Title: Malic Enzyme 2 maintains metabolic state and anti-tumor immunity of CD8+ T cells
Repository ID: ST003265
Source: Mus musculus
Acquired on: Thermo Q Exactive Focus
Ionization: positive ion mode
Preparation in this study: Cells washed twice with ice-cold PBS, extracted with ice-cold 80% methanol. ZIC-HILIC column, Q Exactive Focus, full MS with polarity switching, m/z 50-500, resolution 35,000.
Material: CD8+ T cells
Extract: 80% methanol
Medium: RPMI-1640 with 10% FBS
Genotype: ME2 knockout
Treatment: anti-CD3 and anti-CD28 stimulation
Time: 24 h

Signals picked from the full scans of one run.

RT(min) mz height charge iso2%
3.02 80.049 2.0e6 - -
3.02 466.329 1.9e6 - -
3.02 772.585 1.8e6 1 -
3.02 746.605 1.5e6 1 -
3.02 820.585 1.3e6 1 -
3.02 84.397 1.2e6 - -
3.02 807.521 1.2e6 2 -
3.02 720.555 1.2e6 - -
3.02 81.506 1.0e6 - -
3.02 790.573 9.7e5 1 -
3.02 182.190 9.4e5 - -
3.02 828.552 8.8e5 1 -
3.02 738.544 8.1e5 - -
3.02 738.507 7.2e5 - -
3.02 818.570 7.1e5 1 -
3.02 816.590 7.0e5 1 -
3.02 726.505 6.6e5 - -
3.02 752.559 6.0e5 - -
3.02 826.596 5.9e5 - -
3.02 753.562 5.7e5 - -
3.02 74.060 5.4e5 - -
3.02 212.164 5.2e5 - -
3.02 78.504 5.1e5 - -
3.02 98.515 4.8e5 - -
3.02 552.402 4.8e5 - -
3.02 284.295 3.2e5 - -
3.04 372.311 2.3e6 - -
3.04 438.298 2.3e6 - -
3.04 329.316 2.2e6 - -
3.04 454.293 2.2e6 1 -
3.04 546.354 2.0e6 1 -
3.04 398.326 1.8e6 - -
3.04 550.387 1.6e6 - -
3.04 548.371 1.3e6 - -
3.04 572.371 9.2e5 - -
3.04 675.544 8.5e5 - -
3.04 820.527 7.2e5 - -
3.04 802.536 5.1e5 - -
3.04 347.254 5.1e5 - -
3.04 578.417 4.8e5 - -
3.04 776.521 4.1e5 - -
3.04 100.076 3.7e5 - -
3.05 218.211 1.9e6 - -
3.05 518.322 1.5e6 - -
3.05 326.378 1.4e6 - -
3.05 324.147 5.8e5 - -
3.07 301.285 8.8e5 - -
3.07 369.236 2.6e5 - -
3.07 242.211 2.6e5 - -
3.07 449.337 2.4e5 - -
3.08 523.246 2.1e6 1 -
3.08 444.379 6.4e5 - -
3.08 461.273 4.6e5 - -
3.08 359.124 3.2e5 - -
3.08 502.280 2.4e5 - -
3.08 154.123 2.2e5 - -
3.08 443.272 2.1e5 - -
3.08 346.132 2.0e5 - -
3.08 104.071 1.4e5 - -
3.10 453.167 1.9e6 - -
3.10 503.320 1.6e6 1 -
3.10 530.348 1.5e6 1 -
3.10 250.178 1.1e6 1 -
3.10 434.312 6.5e5 - -
3.10 487.297 4.9e5 - -
3.10 663.454 4.7e5 - -
3.10 337.201 4.0e5 - -
3.10 223.064 4.0e5 - -
3.10 312.363 3.0e5 - -
3.10 780.459 2.7e5 - -
3.10 118.086 2.4e5 - -
3.10 489.314 2.0e5 - -
3.10 189.112 1.9e5 - -
3.10 280.162 1.8e5 - -
3.10 784.491 1.8e5 - -
3.10 256.227 1.7e5 - -
3.10 400.306 1.6e5 - -
3.10 216.196 1.6e5 - -
3.10 356.067 1.3e5 - -
3.12 408.308 5.1e5 - -
3.12 172.133 4.1e5 - -
3.12 417.218 3.9e5 - -
3.12 104.992 3.4e5 - -
3.12 386.124 3.1e5 - -
3.12 514.316 2.7e5 - -
3.12 282.147 2.5e5 - -
3.12 423.275 2.3e5 - -
3.12 171.102 2.0e5 - -
3.12 542.336 2.0e5 - -
3.12 245.175 1.8e5 - -
3.12 298.347 1.7e5 - -
3.12 421.259 1.7e5 - -
3.12 236.162 1.6e5 - -
3.12 573.390 1.6e5 - -
3.12 163.148 1.6e5 - -
3.12 465.286 1.6e5 - -
3.12 557.346 1.6e5 - -
3.12 229.180 1.4e5 - -
3.12 429.240 1.3e5 - -
3.13 302.244 3.3e5 - -
3.13 782.476 3.1e5 2 -
3.13 281.096 2.6e5 - -
3.13 826.500 2.0e5 - -
3.13 232.191 2.0e5 - -
3.13 434.244 1.9e5 - -
3.13 192.944 1.7e5 - -
3.13 399.246 1.7e5 - -
3.13 180.175 1.6e5 - -
3.13 527.661 1.6e5 - -
3.13 181.159 1.6e5 - -
3.13 149.096 1.5e5 - -
3.13 295.118 1.4e5 - -
3.13 824.485 1.3e5 - -
3.15 716.435 6.3e5 2 -
3.15 454.171 5.1e5 - -
3.15 760.462 4.6e5 2 -
3.15 272.295 4.4e5 - -
3.15 652.412 4.2e5 1 -
3.15 212.237 3.7e5 - -
3.15 312.326 2.5e5 - -
3.15 740.464 2.1e5 - -
3.15 804.488 1.9e5 - -
3.15 191.143 1.8e5 - -
3.15 342.373 1.8e5 - -
3.15 156.138 1.5e5 - -
3.15 187.144 1.5e5 - -
3.15 313.000 1.4e5 - -
3.15 394.298 1.4e5 - -
3.15 172.144 1.3e5 - -
3.15 150.027 1.2e5 - -
3.16 297.026 9.7e5 - -
3.16 694.422 7.4e5 2 -
3.16 309.326 7.2e5 1 -
3.16 738.449 7.0e5 2 -
3.16 252.157 4.1e5 - -
3.16 696.438 2.9e5 - -
3.16 282.204 2.7e5 - -
3.16 89.107 2.7e5 - -
3.16 402.358 2.2e5 - -
3.16 175.148 2.0e5 - -
3.16 241.062 1.6e5 - -
3.16 680.481 1.4e5 - -
3.16 217.107 1.4e5 - -
3.16 299.022 1.2e5 - -
3.16 153.091 1.2e5 - -
3.18 286.310 1.0e6 1 -
3.18 672.409 9.9e5 2 -
3.18 628.383 8.5e5 2 -
3.18 650.396 7.5e5 2 -
3.18 160.076 6.6e5 - -
3.18 456.126 6.1e5 - -
3.18 314.342 4.4e5 - -
3.18 284.331 3.7e5 - -
3.18 736.433 2.8e5 - -
3.18 112.076 2.7e5 - -
3.18 97.076 2.2e5 - -
3.18 321.131 1.6e5 - -
3.18 107.070 1.4e5 - -
3.19 281.295 1.6e6 1 -
3.19 532.124 8.5e5 1 -
3.19 158.165 7.7e5 - -
3.19 606.370 6.5e5 2 -
3.19 430.404 3.7e5 - -
3.19 98.975 1.8e5 - -
3.21 128.953 1.5e6 - -
3.21 181.028 6.0e5 - -
3.21 72.081 5.7e5 - -
3.21 562.343 5.3e5 2 -
3.21 584.357 5.2e5 2 -
3.21 242.284 4.1e5 - -
3.21 540.330 3.3e5 - -
3.21 86.060 2.1e5 - -
3.21 319.895 1.7e5 - -
3.21 177.001 1.7e5 - -
3.21 392.313 1.5e5 - -
3.21 274.910 1.2e5 - -
3.22 144.927 4.3e5 - -
3.22 124.087 3.2e5 - -
3.22 432.420 2.6e5 - -
3.22 188.176 2.6e5 - -
3.22 288.087 2.4e5 - -
3.22 234.918 2.3e5 - -
3.22 301.141 2.2e5 - -
3.22 78.956 1.6e5 - -
3.22 424.282 1.3e5 - -
3.24 360.324 5.3e5 - -
3.24 174.185 2.7e5 - -
3.24 263.056 2.1e5 - -
3.24 518.318 2.1e5 2 -
3.24 416.389 2.0e5 - -
3.24 84.081 1.6e5 - -
3.24 168.946 1.1e5 - -
3.25 565.363 1.7e5 - -
3.25 304.261 1.6e5 - -
3.25 232.937 1.5e5 - -
3.25 496.304 1.5e5 - -
3.25 242.973 1.3e5 - -
3.27 263.038 2.6e5 - -
3.27 338.901 1.2e5 - -
3.28 400.342 7.4e5 1 -
3.28 524.371 4.6e5 - -
3.28 248.237 4.1e5 - -
3.28 234.206 2.9e5 - -
3.28 609.389 1.8e5 - -
3.28 435.316 1.4e5 - -
3.28 282.147 1.3e5 - -
3.28 401.262 1.2e5 - -
3.30 214.253 1.2e6 1 -
3.30 432.280 8.4e5 1 -
3.30 476.307 7.8e5 1 -
3.30 122.081 5.0e5 - -
3.30 648.380 4.0e5 1 -
3.30 692.407 3.6e5 - -
3.30 353.145 2.1e5 - -
3.30 89.060 2.1e5 - -
3.30 270.315 1.7e5 - -
3.30 256.300 1.6e5 - -
3.30 277.922 1.3e5 - -
3.30 259.190 1.1e5 - -
3.31 244.263 1.2e6 1 -
3.31 520.333 6.8e5 1 -
3.31 564.359 6.4e5 - -
3.31 228.269 4.7e5 - -
3.31 604.354 4.0e5 - -
3.31 560.328 3.0e5 1 -
3.31 327.201 2.9e5 - -
3.31 516.302 2.2e5 - -
3.31 253.924 1.8e5 - -
3.31 472.275 1.4e5 - -
3.31 111.066 1.3e5 - -
3.33 140.002 9.7e5 - -
3.33 239.149 8.9e5 - -
3.33 195.123 8.7e5 - -
3.33 388.254 8.2e5 1 -
3.33 344.228 6.7e5 1 -
3.33 300.202 4.6e5 - -
3.33 158.012 3.7e5 - -
3.33 97.991 2.9e5 - -
3.33 120.102 2.9e5 - -
3.33 371.228 1.9e5 - -
3.33 418.404 1.5e5 - -
3.33 557.346 1.2e5 - -
3.34 283.175 5.2e5 - -
3.34 151.096 3.0e5 - -
3.34 217.104 2.7e5 - -
3.34 304.248 1.2e5 - -
3.34 133.086 1.2e5 - -
3.34 527.661 1.1e5 - -
3.36 200.237 4.9e5 - -
3.36 125.071 2.3e5 - -
3.36 167.154 1.7e5 - -
3.36 256.175 1.6e5 - -
3.38 172.097 2.5e5 - -
3.39 129.102 2.1e5 - -
3.39 123.941 1.7e5 - -
3.39 361.327 1.6e5 - -
3.41 281.048 4.6e5 - -
3.41 186.222 1.9e5 - -
3.41 248.002 1.6e5 - -
3.41 388.317 1.5e5 - -
3.41 795.574 1.3e5 - -
3.41 250.903 1.2e5 - -
3.42 107.967 8.5e5 - -
3.42 766.573 1.1e5 - -
3.44 223.884 1.4e5 - -
3.44 165.925 1.4e5 - -
3.45 281.843 1.3e5 - -
3.48 239.001 8.2e5 - -
3.48 254.975 1.8e5 - -
3.48 283.840 1.5e5 - -
3.50 379.070 3.8e5 - -
3.50 393.159 2.8e5 - -
3.50 380.164 2.1e5 - -
3.50 367.132 1.3e5 - -
3.51 357.088 2.3e6 1 -
3.51 373.062 5.8e5 - -
3.51 114.037 3.4e5 - -
3.51 336.326 2.5e5 - -
3.51 307.111 2.3e5 - -
3.51 352.132 2.0e5 - -
3.51 464.283 2.0e5 1 -
3.51 189.069 1.7e5 - -
3.53 219.047 2.2e5 - -
3.53 254.211 1.9e5 - -
3.53 272.222 1.2e5 - -
3.53 155.107 1.1e5 - -
3.53 319.304 1.1e5 - -
3.54 266.173 1.4e6 - -
3.54 331.109 9.0e5 - -
3.54 347.083 3.0e5 - -
3.54 353.091 2.7e5 - -
3.54 282.147 2.0e5 - -
3.54 367.180 1.9e5 - -
3.54 372.311 1.7e5 - -
3.54 229.050 1.6e5 - -
3.54 163.148 1.4e5 - -
3.54 181.159 1.4e5 - -
3.54 240.196 1.3e5 - -
3.56 400.342 8.9e5 1 -
3.56 82.945 6.7e5 - -
3.56 198.185 6.1e5 - -
3.56 524.371 5.2e5 1 -
3.56 281.095 5.0e5 - -
3.56 212.164 4.9e5 - -
3.56 180.175 3.5e5 - -
3.56 161.024 3.5e5 - -
3.56 703.575 3.2e5 1 -
3.56 426.358 3.1e5 - -
3.56 302.244 3.0e5 - -
3.56 608.386 2.8e5 1 -
3.56 482.324 2.8e5 1 -
3.56 332.331 2.8e5 - -
3.56 701.560 2.1e5 1 -
3.56 414.300 2.0e5 - -
3.56 230.175 2.0e5 - -
3.56 522.356 2.0e5 - -
3.56 165.021 1.7e5 - -
3.56 343.295 1.6e5 - -
3.56 301.212 1.5e5 - -
3.56 191.073 1.2e5 - -
3.57 496.340 6.3e5 1 -
3.57 194.081 6.0e5 1 -
3.57 298.097 5.4e5 - -
3.57 96.922 4.3e5 - -
3.57 382.441 3.9e5 1 -
3.57 652.412 2.2e5 - -
3.57 202.216 2.1e5 - -
3.57 189.058 2.0e5 - -
3.57 347.254 1.8e5 - -
3.57 454.293 1.6e5 - -
3.57 202.107 1.6e5 - -
3.57 216.035 1.1e5 - -
3.59 80.948 2.0e6 - -
3.59 199.009 8.3e5 - -
3.59 456.126 7.0e5 1 -
3.59 174.972 6.3e5 - -
3.59 223.045 5.4e5 - -
3.59 256.821 4.2e5 - -
3.59 198.862 3.5e5 - -
3.59 337.143 3.4e5 - -
3.59 564.359 3.4e5 1 -
3.59 254.824 3.3e5 - -
3.59 196.865 3.2e5 - -
3.59 226.020 2.7e5 - -
3.59 138.906 2.4e5 - -
3.59 314.779 2.3e5 - -
3.59 648.381 2.1e5 1 -
3.59 258.818 2.0e5 - -
3.59 372.738 2.0e5 - -
3.59 554.106 1.8e5 - -
3.59 140.904 1.8e5 - -
3.59 374.735 1.6e5 - -
3.59 98.919 1.6e5 - -
3.59 180.065 1.6e5 - -
3.59 173.078 1.5e5 - -
3.59 312.782 1.4e5 - -
3.59 200.859 1.3e5 - -
3.59 143.082 1.3e5 - -
3.59 430.697 1.2e5 - -
3.59 170.118 1.2e5 - -
3.59 432.694 1.1e5 - -
3.59 478.108 1.1e5 - -
3.61 532.124 9.0e5 1 15
3.61 197.988 6.0e5 - -
3.61 188.988 4.3e5 - -
3.61 584.357 3.1e5 1 -
3.61 353.117 2.6e5 1 -
3.61 716.436 2.6e5 1 -
3.61 694.924 2.4e5 2 -
3.61 120.011 2.0e5 - -
3.61 261.131 1.9e5 - -
3.61 121.032 1.4e5 - -
3.61 316.777 1.3e5 - -
3.62 672.409 3.8e5 1 -
3.62 101.071 2.5e5 - -
3.62 89.071 1.8e5 - -
3.62 518.318 1.3e5 2 -
3.64 156.984 2.6e5 - -
3.85 104.107 1.2e6 - -
3.85 275.277 2.4e5 - -
3.88 782.570 1.4e6 1 -
3.94 784.583 2.7e5 1 -
3.98 758.570 2.6e5 1 -
3.98 760.586 2.4e5 1 -
3.98 786.601 1.4e5 1 -
3.99 732.554 1.6e5 1 -
4.22 246.243 2.8e5 - -
4.30 750.544 2.6e5 - -
4.30 776.559 1.2e5 1 -
4.33 748.528 4.1e5 1 -
4.33 290.269 2.4e5 - -
4.33 156.138 1.4e5 - -
4.33 243.183 1.4e5 - -
4.34 86.952 7.0e5 - -
4.34 725.531 3.1e5 - -
4.34 751.547 1.6e5 - -
4.37 792.554 3.4e5 1 -
4.39 790.538 2.8e5 1 -
4.40 724.528 6.2e5 - -
4.40 98.071 3.5e5 - -
